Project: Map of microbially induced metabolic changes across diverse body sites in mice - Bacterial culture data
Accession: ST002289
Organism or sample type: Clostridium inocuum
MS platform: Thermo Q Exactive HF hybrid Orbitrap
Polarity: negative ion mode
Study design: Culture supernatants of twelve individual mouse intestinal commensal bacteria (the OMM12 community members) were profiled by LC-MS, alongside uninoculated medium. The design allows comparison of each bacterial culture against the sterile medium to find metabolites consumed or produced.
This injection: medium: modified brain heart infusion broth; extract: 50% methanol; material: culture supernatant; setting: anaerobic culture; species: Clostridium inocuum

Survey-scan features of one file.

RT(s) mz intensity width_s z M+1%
307 230.066 2.4e4 7 - -
307 213.888 1.4e4 27 - -
308 112.040 1.7e4 5 - -
309 218.066 5.5e4 6 1 7
309 186.040 1.1e4 10 - -
310 159.029 6.6e4 7 - -
310 275.102 4.7e4 5 1 13
310 324.155 2.3e4 6 - -
310 126.055 1.2e4 5 - -
310 153.000 1.1e4 4 - -
310 257.818 6.7e4 18 - -
310 562.247 3.8e4 5 1 29
310 169.833 3.1e4 16 - -
310 290.102 2.1e4 8 - -
310 171.831 1.5e4 19 - -
310 530.236 1.4e4 5 - -
310 169.834 1.3e4 17 - -
310 157.050 1.1e4 11 - -
310 339.064 1.1e4 5 - -
311 200.055 4.2e4 8 - -
311 167.836 3.4e4 16 - -
311 259.074 3.1e4 6 - -
311 128.008 2.0e4 12 - -
311 351.092 1.6e4 8 - -
311 243.134 1.3e4 11 - -
311 495.257 1.2e4 5 - -
312 284.124 3.4e4 6 1 13
312 257.113 3.0e4 5 - -
313 89.040 2.4e4 5 - -
313 128.062 1.5e4 9 - -
313 188.948 1.0e5 76 - -
313 136.862 5.5e4 28 - -
314 134.865 9.0e4 26 - -
314 157.061 7.1e4 5 - -
314 185.949 2.8e4 17 - -
314 455.213 2.3e4 5 1 24
314 182.056 1.6e4 7 - -
314 201.070 1.2e4 6 - -
314 272.124 1.1e4 8 - -
315 575.200 1.4e4 4 - -
